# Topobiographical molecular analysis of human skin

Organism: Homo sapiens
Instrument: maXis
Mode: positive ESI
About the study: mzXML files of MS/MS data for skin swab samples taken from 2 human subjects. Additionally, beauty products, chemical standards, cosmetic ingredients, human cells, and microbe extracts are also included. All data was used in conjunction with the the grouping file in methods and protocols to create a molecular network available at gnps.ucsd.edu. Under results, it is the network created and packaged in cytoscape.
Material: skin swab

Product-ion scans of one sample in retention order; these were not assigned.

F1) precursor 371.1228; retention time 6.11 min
mz, Relative intensity
95.0847, 9.4
105.0338, 60.3
106.0360, 7.7
163.0746, 100.0
164.0747, 7.7
169.0219, 9.4
179.0239, 8.5
190.9996, 8.5
192.1138, 15.8
204.9847, 9.4
213.9968, 8.1
225.0332, 10.7
243.0138, 10.7
253.0182, 5.6
271.9962, 8.1
275.2520, 8.5
293.0411, 7.3
295.2448, 9.8
297.0405, 6.0
309.0993, 9.4
368.1534, 21.8
369.1240, 9.8
369.2760, 12.8
369.3389, 7.3
369.3835, 11.1

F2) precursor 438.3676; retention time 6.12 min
mz, Relative intensity
107.0914, 26.7
117.0909, 26.7
119.0893, 23.3
129.0753, 26.7
138.9823, 27.8
154.0863, 24.4
163.0743, 37.8
163.1420, 25.6
167.0812, 24.4
249.2613, 21.1
259.2532, 23.3
264.0804, 25.6
277.2626, 17.8
305.1722, 23.3
312.1791, 21.1
318.9884, 27.8
338.1696, 21.1
341.2661, 21.1
362.1266, 28.9
379.2823, 100.0
380.2843, 23.3
381.2922, 24.4
421.3552, 21.1

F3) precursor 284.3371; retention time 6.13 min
mz, Relative intensity
97.0999, 70.0
103.0722, 73.4
125.0928, 66.7
135.0403, 70.0
137.0973, 80.0
149.1318, 76.7
151.1123, 66.7
151.1514, 100.0
153.1279, 63.4
185.1458, 73.4
191.1781, 73.4
211.1100, 66.7
215.1907, 66.7
219.2051, 63.4
220.1982, 66.7
237.2267, 66.7
240.2294, 66.7
242.2923, 63.4
259.1189, 63.4
265.2514, 76.7
266.2394, 50.0
269.1512, 63.4
282.1758, 66.7

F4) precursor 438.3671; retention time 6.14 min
mz, Relative intensity
95.0848, 10.4
114.0900, 12.1
143.0003, 12.6
144.1032, 16.5
152.1553, 13.2
163.0813, 13.7
177.1589, 16.5
204.1830, 10.4
205.1928, 10.4
225.0394, 12.6
235.0959, 14.3
235.9899, 11.5
249.2560, 10.4
252.0914, 11.5
261.1906, 11.5
271.1480, 12.1
277.2552, 11.0
299.1868, 11.0
310.1384, 12.6
313.0758, 13.2
346.0689, 15.4
371.2466, 10.4
372.2202, 12.6
379.2837, 100.0
380.2876, 33.0
383.2012, 13.7
396.2351, 11.0
397.0785, 10.4
399.2366, 14.8
415.2361, 10.4
421.3491, 12.6
435.2666, 11.0
435.7728, 13.2

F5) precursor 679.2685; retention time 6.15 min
mz, Relative intensity
135.0797, 7.2
175.0719, 8.0
184.0628, 8.0
199.1211, 9.5
238.0590, 8.4
239.1034, 7.6
243.0947, 8.0
261.1135, 7.6
268.1315, 8.4
314.1497, 7.2
316.1792, 7.2
329.2143, 7.2
337.1048, 40.3
337.2017, 6.1
338.1072, 19.0
365.1317, 100.0
366.1375, 24.7
367.1362, 5.7
391.2683, 7.2
398.6966, 7.6
497.7412, 7.6
521.3366, 8.7
659.8922, 7.2
677.3451, 8.0

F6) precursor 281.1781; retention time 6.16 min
mz, Relative intensity
95.0849, 86.6
109.9679, 28.4
109.9971, 28.4
111.1197, 28.4
119.0852, 31.3
121.0699, 37.3
121.0985, 28.4
129.0890, 29.9
133.0838, 29.9
133.1021, 26.9
135.1190, 53.7
137.0989, 52.2
137.1324, 32.8
147.1176, 31.3
147.1405, 32.8
149.0907, 28.4
149.1330, 35.8
151.1071, 56.7
161.1289, 49.2
165.1230, 29.9
175.1494, 58.2
177.1669, 31.3
179.1407, 29.9
197.9138, 28.4
203.9332, 29.9
214.9230, 28.4
221.2249, 32.8
237.2224, 28.4
243.2342, 29.9
245.2246, 100.0
246.2356, 35.8
247.2068, 29.9
261.0943, 29.9
261.9109, 34.3
263.0995, 31.3
263.2353, 86.6

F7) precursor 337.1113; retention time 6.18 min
mz, Relative intensity
127.9935, 42.8
131.0766, 44.6
150.9047, 35.7
210.9917, 39.3
257.2534, 37.5
265.1997, 44.6
277.1754, 41.1
296.1716, 41.1
303.1996, 35.7
335.1231, 100.0
335.2170, 33.9

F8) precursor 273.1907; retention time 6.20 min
mz, Relative intensity
113.0900, 27.2
125.0951, 23.5
129.0755, 30.9
141.0732, 37.0
143.0764, 35.8
157.0995, 27.2
165.1622, 29.6
167.0860, 16.0
168.1033, 29.6
169.0687, 23.5
172.1042, 23.5
182.1031, 27.2
184.0952, 27.2
185.1163, 23.5
196.0833, 24.7
197.1305, 39.5
203.1050, 28.4
210.1015, 40.7
211.1160, 27.2
211.1593, 23.5
212.1530, 25.9
213.1139, 24.7
221.1169, 23.5
225.1278, 53.1
226.1286, 23.5
240.1394, 24.7
255.1748, 100.0
256.1783, 59.2
265.1545, 24.7
271.1973, 33.3
271.2615, 24.7

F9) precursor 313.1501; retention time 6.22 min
mz, Relative intensity
91.0540, 37.5
92.0579, 6.1
105.0313, 9.9
109.1044, 7.0
118.0763, 6.7
121.0293, 6.7
131.0868, 7.0
134.1018, 6.7
148.9136, 7.6
149.0222, 100.0
149.0587, 17.4
150.0257, 15.4
151.1075, 5.5
153.1305, 6.1
205.0914, 9.0
229.0297, 5.5
236.0022, 7.0
245.2259, 7.0
255.1151, 6.1
275.2294, 6.4
279.2348, 6.4
284.9213, 6.7
293.0357, 5.5
294.2179, 9.3
296.3087, 7.6
311.0689, 4.7

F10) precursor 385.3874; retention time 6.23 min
mz, Relative intensity
99.0452, 2.6
109.1002, 2.2
129.0506, 2.4
161.0262, 2.1
161.0969, 2.4
187.0228, 2.2
211.0611, 2.0
253.8845, 2.2
255.2453, 2.4
271.1604, 1.8
312.1023, 2.0
317.1876, 2.7
324.3265, 100.0
324.3983, 2.4
325.3281, 26.6
326.3401, 4.4
333.2779, 2.1
353.2029, 2.0
362.1781, 2.0
366.2780, 1.6
383.2697, 3.3

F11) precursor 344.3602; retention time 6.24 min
mz, Relative intensity
95.0868, 6.9
97.1000, 6.4
105.0334, 31.5
106.0417, 6.9
109.1044, 5.2
110.1055, 5.2
129.9397, 5.2
137.1293, 4.4
163.0747, 94.8
164.0770, 16.3
165.0828, 6.1
199.1520, 7.5
207.2112, 5.2
231.0560, 5.5
258.1439, 6.1
268.2934, 5.2
298.3449, 6.4
301.1401, 48.6
302.1456, 9.9
304.1732, 5.2
308.3344, 10.5
322.1962, 8.8
325.2224, 6.1
326.2937, 5.8
326.3403, 100.0
327.3430, 29.0
328.3487, 7.5
329.1710, 5.8
329.8676, 5.2
331.1651, 8.0
342.2148, 6.1
342.2723, 6.1

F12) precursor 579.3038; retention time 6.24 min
mz, Relative intensity
191.0299, 4.2
249.1423, 5.1
255.2199, 4.2
301.1398, 100.0
302.1451, 16.1
303.1468, 12.9
313.1922, 3.0
421.2700, 4.4
484.0378, 4.2
576.3787, 4.2

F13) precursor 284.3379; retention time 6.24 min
mz, Relative intensity
107.0890, 59.4
150.0316, 100.0
181.9059, 59.4
192.0893, 62.5
254.0936, 65.6
261.1296, 65.6
268.2454, 68.7
269.1482, 59.4
282.2797, 59.4

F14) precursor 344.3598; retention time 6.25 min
mz, Relative intensity
98.0702, 5.9
99.0432, 8.4
105.0333, 32.7
106.0332, 5.6
112.9927, 5.9
123.1161, 5.9
163.0746, 77.9
164.0773, 28.0
211.1650, 6.2
215.1416, 7.5
221.1878, 6.5
258.1407, 6.2
275.1550, 7.8
286.9147, 6.9
296.3315, 5.0
297.3293, 12.2
301.1373, 6.2
303.9167, 5.9
308.3292, 10.0
317.1202, 6.2
326.3414, 100.0
327.3434, 51.4

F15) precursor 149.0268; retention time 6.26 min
mz, Relative intensity
102.0515, 8.9
121.0284, 16.5
130.0485, 7.7
132.0034, 8.5
149.0230, 100.0

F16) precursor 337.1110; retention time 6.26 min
mz, Relative intensity
95.0887, 85.2
134.0902, 74.1
151.0926, 70.4
211.9834, 70.4
245.9393, 70.4
274.1156, 77.8
283.1821, 85.2
285.1326, 74.1
291.1193, 100.0
296.1306, 74.1
309.1343, 74.1
316.1509, 70.4
318.3074, 85.2
319.1950, 55.6
335.1605, 77.8

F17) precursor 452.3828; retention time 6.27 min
mz, Relative intensity
105.0690, 57.1
129.0754, 82.2
133.0906, 89.3
144.1055, 67.8
174.1367, 82.2
191.1782, 71.4
194.1004, 100.0
221.1345, 74.9
275.1962, 71.4
283.1783, 85.7
285.2776, 53.6
301.1440, 60.7
301.1984, 71.4
303.2880, 67.8
311.2316, 67.8
353.2064, 67.8
359.2470, 60.7
365.1655, 71.4
387.7877, 71.4
389.1827, 67.8
391.1890, 60.7
393.3276, 82.2
394.3061, 46.4
397.3399, 67.8
400.2502, 71.4
412.2071, 67.8
429.1452, 82.2
437.3518, 92.9
438.3413, 71.4
446.7941, 71.4
449.2728, 67.8

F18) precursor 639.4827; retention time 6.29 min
mz, Relative intensity
97.0647, 2.5
99.0794, 14.7
100.0858, 3.2
115.0750, 5.5
117.0906, 13.7
133.0837, 2.3
157.1226, 100.0
158.1251, 21.8
175.1322, 13.3
176.1362, 2.2
177.1113, 3.4
193.1393, 2.5
215.1631, 47.0
216.1677, 5.9
217.1708, 2.5
231.1567, 3.6
233.1722, 6.0
234.1792, 3.9
251.1846, 3.1
265.1706, 2.1
273.2053, 12.9
274.2143, 2.3
281.1415, 2.0
289.1990, 3.4
291.2171, 3.1
292.2193, 3.1
293.2296, 2.1
295.2196, 2.9
309.2324, 3.7
329.9433, 2.3
331.2473, 3.9
365.1370, 16.0
366.1396, 3.0
425.3100, 3.6
549.9730, 2.1
610.6724, 2.5

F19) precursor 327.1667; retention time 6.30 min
mz, Relative intensity
91.0553, 7.4
103.0803, 8.9
105.0679, 11.4
105.0863, 7.0
107.0478, 8.5
115.0537, 7.0
118.0775, 27.3
130.9820, 7.0
131.0480, 8.1
135.0453, 16.2
135.1143, 10.3
136.0472, 7.0
137.1347, 7.0
146.0727, 19.9
146.1605, 9.2
152.0989, 7.4
161.0958, 100.0
162.0996, 21.8
163.0965, 7.0
172.8587, 9.2
188.1254, 7.4
199.1631, 8.5
223.1465, 7.0
230.1592, 7.8
267.2638, 8.1
269.1742, 7.8
285.2790, 31.4
286.2839, 12.2
303.2890, 13.3
315.1830, 7.0
324.2370, 8.1
324.3372, 8.1
325.3278, 5.9

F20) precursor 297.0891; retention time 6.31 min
mz, Relative intensity
95.0809, 14.4
109.1033, 14.4
111.1143, 15.8
123.0797, 14.4
125.0981, 15.8
137.1323, 15.8
145.1199, 14.4
149.1367, 16.4
151.1098, 15.8
159.1370, 14.4
169.1195, 28.1
187.1722, 18.5
191.1397, 14.4
192.9774, 16.4
193.1582, 15.1
202.9999, 17.8
205.0133, 14.4
207.0343, 15.1
209.0096, 27.4
209.0324, 15.8
209.1244, 15.1
214.9840, 17.1
223.0306, 25.3
225.1079, 16.4
233.1852, 15.8
239.2333, 34.9
257.2459, 100.0
258.2519, 30.8
275.2594, 39.7
279.2280, 30.1
280.2347, 16.4
281.0537, 75.3
282.0563, 30.1
283.0448, 16.4
285.0049, 19.2
295.2207, 84.2

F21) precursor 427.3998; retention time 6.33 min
mz, Relative intensity
109.1021, 2.2
111.1132, 1.8
137.1299, 2.2
152.1159, 2.1
187.1149, 1.8
237.1669, 1.7
250.0435, 1.9
283.1784, 1.8
292.6780, 2.5
322.3992, 1.8
324.3254, 100.0
325.3278, 20.8
326.3247, 3.3
327.3300, 1.8
330.1922, 2.2
366.2487, 1.7
366.8920, 1.7
367.2847, 2.0
369.2914, 1.8
372.1584, 1.9
379.8997, 1.9
405.2211, 1.8
425.2164, 2.3

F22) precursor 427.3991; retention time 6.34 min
mz, Relative intensity
133.0860, 1.0
257.2501, 1.5
324.3256, 100.0
325.3288, 18.1
326.3298, 3.2
367.2770, 1.7
371.1635, 1.3

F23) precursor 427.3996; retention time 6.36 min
mz, Relative intensity
146.1630, 3.1
169.1075, 2.4
243.1381, 2.4
261.1264, 3.3
296.1888, 2.4
307.0441, 3.2
324.2766, 3.7
324.3254, 100.0
325.3267, 27.2
326.3294, 8.7
327.3291, 2.4
338.1994, 2.9
345.3075, 2.6
371.1969, 2.6
387.1461, 2.4
403.0554, 2.4
425.2152, 1.7

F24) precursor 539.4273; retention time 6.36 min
mz, Relative intensity
115.0669, 7.6
115.1117, 41.4
117.0917, 29.5
127.1021, 6.8
135.1028, 10.4
159.1371, 7.2
161.0918, 7.6
173.1530, 100.0
174.1558, 14.7
175.1319, 29.5
175.1614, 8.3
177.1087, 8.6
195.1378, 7.2
231.1956, 36.7
232.1907, 7.2
233.1744, 17.6
243.1598, 8.3
243.2344, 7.2
251.1832, 10.8
252.1862, 11.5
259.9904, 6.8
282.3163, 7.9
291.2268, 11.2
311.2458, 6.8
311.2932, 8.6
315.2820, 7.2
345.2373, 8.6
349.2523, 7.2
360.9116, 7.9
367.2635, 7.6
498.4930, 9.4
498.9885, 7.9
501.8705, 7.2
507.2115, 9.4
507.5010, 13.0
519.1736, 8.3

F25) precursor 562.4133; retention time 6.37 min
mz, Relative intensity
150.0877, 100.0
257.0527, 83.3
259.9263, 83.3
299.1559, 87.5
325.2618, 79.2
337.0961, 54.2
397.2197, 91.7
401.1100, 79.2
431.8184, 79.2
447.3072, 83.3
472.1314, 83.3
485.3510, 100.0
498.8064, 79.2
504.3544, 87.5
505.9854, 83.3
533.1006, 100.0
560.1656, 79.2

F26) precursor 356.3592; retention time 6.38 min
mz, Relative intensity
91.0554, 3.7
105.0342, 2.2
119.0434, 3.0
129.0709, 2.7
130.0757, 2.7
135.1167, 3.8
141.0669, 2.6
142.9765, 2.6
152.0640, 3.0
163.0745, 5.9
164.0839, 3.4
173.1333, 2.9
177.0902, 4.8
178.0931, 3.1
241.1087, 3.7
267.2669, 6.7
308.3278, 8.6
311.3335, 2.6
320.3252, 2.5
331.2977, 4.0
332.0413, 3.7
334.1967, 2.6
337.9033, 2.6
338.3412, 100.0
339.3437, 37.4
339.3997, 2.9
340.3454, 7.7

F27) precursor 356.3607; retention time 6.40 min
mz, Relative intensity
105.0346, 4.9
109.0920, 7.3
119.0505, 7.7
152.0711, 8.4
161.0111, 7.0
163.0724, 12.9
177.0875, 12.9
178.0944, 8.4
181.1239, 6.6
183.1147, 6.6
196.0889, 7.0
243.9107, 7.3
249.2680, 7.3
283.3161, 9.1
308.3291, 8.7
309.3288, 7.7
313.2484, 7.0
321.1801, 9.1
321.2941, 7.3
337.1875, 6.6
338.3401, 100.0
339.3462, 12.2
340.3526, 6.6
343.2197, 7.7
354.3210, 6.6

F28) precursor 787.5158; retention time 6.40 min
mz, Relative intensity
119.0809, 4.1
131.0709, 4.1
133.9913, 3.7
135.1029, 3.7
142.9386, 6.1
173.0916, 5.3
180.1112, 3.7
184.0710, 3.9
221.1288, 3.7
231.0894, 3.9
283.1823, 3.9
339.2167, 6.5
341.1712, 4.1
367.2839, 6.3
383.2754, 4.1
407.2688, 5.5
408.2812, 3.7
419.1794, 4.7
456.9883, 3.7
487.2300, 100.0
488.2329, 28.1
488.4835, 4.5
489.2343, 12.0
490.2363, 3.7
531.3505, 3.0
541.3354, 3.7
707.4986, 3.7
785.4608, 3.1
785.5107, 4.1

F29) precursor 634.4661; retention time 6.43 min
mz, Relative intensity
120.0875, 39.1
133.0848, 87.5
135.0844, 42.2
146.0885, 37.5
147.0513, 37.5
147.0791, 34.4
150.0658, 29.7
173.1491, 29.7
201.1237, 45.3
221.1378, 32.8
234.1458, 32.8
235.1295, 31.2
247.2026, 46.9
248.2113, 31.2
260.1187, 37.5
264.8406, 39.1
279.8664, 32.8
291.2338, 64.0
307.2427, 37.5
309.1939, 31.2
315.1725, 39.1
321.2049, 34.4
335.2589, 45.3
354.2648, 34.4
359.1871, 32.8
387.2126, 31.2
397.1104, 31.2
433.8494, 31.2
483.0936, 40.6
495.4021, 34.4
504.2115, 39.1
529.3660, 31.2
601.4809, 32.8
617.4254, 87.5
618.4187, 100.0
621.8367, 31.2

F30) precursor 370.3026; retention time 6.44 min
mz, Relative intensity
103.0582, 19.2
107.0849, 14.6
115.0840, 16.9
121.0608, 20.8
122.0651, 20.0
141.9562, 15.4
165.0925, 54.6
166.1042, 13.8
175.0036, 15.4
227.1268, 100.0
228.1279, 25.4
230.1262, 16.1
253.9415, 16.1
261.0494, 14.6
283.0284, 18.5
286.2753, 15.4
309.2638, 16.9
324.3253, 95.4
325.3290, 23.8
340.1950, 16.1
343.3301, 16.9
345.2004, 12.3
352.3477, 17.7
355.0661, 15.4
368.2419, 16.1

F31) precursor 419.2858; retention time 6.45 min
mz, Relative intensity
105.0334, 24.5
128.0835, 14.6
130.0100, 13.2
145.0954, 12.6
149.0231, 15.9
163.0755, 100.0
164.0746, 16.6
174.9773, 14.6
177.1166, 15.2
186.1890, 12.6
241.1735, 14.6
243.1660, 13.9
272.1529, 13.2
279.2281, 20.5
293.1412, 12.6
302.2208, 12.6
309.8689, 13.2
339.1560, 10.6
383.0806, 13.2
384.3475, 13.2
413.2291, 12.6
417.1813, 11.3
417.4064, 16.6

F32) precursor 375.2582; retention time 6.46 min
mz, Relative intensity
154.9243, 100.0
255.2072, 74.1
295.2452, 74.1
325.8286, 74.1
372.3853, 85.2

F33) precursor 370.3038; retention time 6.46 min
mz, Relative intensity
103.1195, 7.2
105.0700, 9.6
121.0633, 23.1
123.1217, 9.1
126.0977, 10.1
133.0856, 12.5
147.0826, 9.1
159.9658, 9.6
160.1268, 9.6
165.0900, 13.5
177.9537, 9.1
179.1785, 13.5
209.1204, 8.2
219.0670, 13.0
227.1267, 100.0
228.1304, 12.0
268.2650, 10.1
319.9092, 12.0
324.3243, 69.7
325.3282, 23.1
326.3240, 9.6
328.3275, 9.6
335.9618, 12.0
353.2663, 10.1
355.2816, 7.2
368.4344, 8.2
370.3012, 12.0

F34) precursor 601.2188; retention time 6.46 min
mz, Relative intensity
105.0710, 62.2
107.0840, 81.0
145.1073, 51.3
163.0778, 51.3
199.1492, 62.2
200.1267, 56.7
210.0975, 56.7
221.1405, 51.3
233.0804, 54.1
233.1703, 56.7
311.2914, 67.6
320.8665, 70.3
323.2427, 59.4
341.2004, 56.7
365.1365, 48.6
366.1223, 51.3
381.1122, 54.1
503.3145, 51.3
526.7618, 64.8
547.0956, 62.2
569.3362, 62.2
590.8885, 51.3
593.9081, 100.0
594.9308, 56.7
599.3466, 51.3
599.4169, 45.9

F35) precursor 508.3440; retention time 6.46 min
mz, Relative intensity
142.1149, 19.4
149.1344, 19.4
161.0943, 23.5
171.1093, 20.4
173.1517, 19.4
177.1145, 23.5
184.1275, 24.5
195.1156, 21.4
201.1639, 18.4
202.1201, 20.4
209.0297, 22.4
216.0875, 20.4
289.1113, 20.4
309.2742, 19.4
328.1654, 19.4
332.2551, 21.4
375.2473, 17.3
406.7599, 24.5
407.3312, 18.4
408.3362, 14.3
415.3456, 19.4
421.2234, 27.5
425.3712, 15.3
429.3215, 100.0
430.3155, 54.1
442.2505, 26.5
462.8592, 19.4
468.1181, 19.4

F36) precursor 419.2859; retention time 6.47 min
mz, Relative intensity
119.9894, 23.2
163.0750, 100.0
164.0745, 25.0
195.1358, 18.5
199.0902, 19.5
207.1368, 21.3
227.9747, 17.6
239.1509, 13.9
255.0261, 17.6
257.0844, 27.8
282.9111, 21.3
318.1984, 23.2
333.0128, 17.6
339.1542, 21.3
349.2457, 17.6
400.1428, 18.5
400.1945, 20.4
417.1778, 14.8

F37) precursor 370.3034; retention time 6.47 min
mz, Relative intensity
97.9698, 8.6
105.0761, 7.8
123.0797, 7.8
141.9600, 11.1
154.8203, 9.4
159.9683, 7.4
162.0343, 8.6
165.0929, 7.4
170.0369, 9.8
171.1171, 8.2
183.0957, 7.8
216.1780, 10.2
227.1264, 100.0
228.1234, 5.3
285.8515, 8.6
286.0061, 9.0
311.8669, 8.2
323.7432, 7.8
324.3246, 64.7
325.3343, 22.1
326.3311, 5.3
343.2010, 9.8
345.2228, 7.8
355.0734, 8.2
368.2714, 5.3
370.3024, 12.3

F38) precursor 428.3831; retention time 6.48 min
mz, Relative intensity
93.0697, 79.1
95.0829, 46.5
123.1172, 53.5
130.0825, 51.2
134.0856, 46.5
138.9848, 44.2
173.9609, 46.5
208.0133, 44.2
225.1170, 48.9
231.0771, 55.8
235.9532, 51.2
276.2626, 44.2
293.2160, 44.2
297.1741, 97.7
312.2961, 34.9
324.3318, 100.0
325.3334, 55.8
330.1203, 44.2
338.8430, 55.8
362.8782, 46.5
369.2980, 95.4
370.3113, 30.2
376.3781, 44.2
412.3161, 46.5
419.3297, 48.9
421.7801, 65.1
426.3498, 32.6

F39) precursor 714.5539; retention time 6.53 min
mz, Relative intensity
99.0783, 19.7
115.0732, 12.9
117.0939, 13.5
118.1022, 12.9
123.1172, 12.4
157.1215, 100.0
173.1533, 25.8
188.0982, 11.8
189.1549, 15.7
190.1214, 11.8
199.1239, 12.4
203.1616, 11.8
215.1632, 76.4
217.1749, 17.4
227.2399, 11.8
231.1906, 18.5
233.1723, 35.4
241.2012, 16.9
251.9083, 12.4
267.1719, 12.9
269.7266, 17.4
273.2053, 38.2
284.9044, 11.8
305.1410, 12.4
331.2462, 13.5
334.2184, 11.8
353.1952, 19.1
407.2876, 12.4
415.3737, 14.0
615.3735, 12.4
668.4847, 12.4
677.4556, 19.1
697.5054, 51.1
698.5165, 20.8
711.5039, 14.6
712.4905, 12.4

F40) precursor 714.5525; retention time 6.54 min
mz, Relative intensity
115.0749, 5.9
115.1095, 8.3
117.0883, 9.5
133.0840, 18.0
157.1221, 100.0
158.1255, 21.7
161.0791, 7.1
173.1135, 9.0
173.9426, 6.6
175.1308, 13.4
176.1310, 6.1
177.1510, 6.1
191.1150, 5.9
215.1642, 37.1
216.1680, 15.9
217.1774, 8.5
233.1748, 23.7
273.2038, 20.7
274.2031, 6.8
291.2176, 10.5
331.2477, 12.7
349.2604, 8.0
358.3686, 8.8
367.2658, 8.3
376.2354, 7.1
390.2857, 6.3
401.2372, 7.6
447.3212, 6.6
465.3345, 8.0
483.3482, 8.0
548.3424, 6.3
677.4348, 10.7
679.4940, 6.3
697.5077, 60.2
698.5114, 20.7
703.9941, 6.1
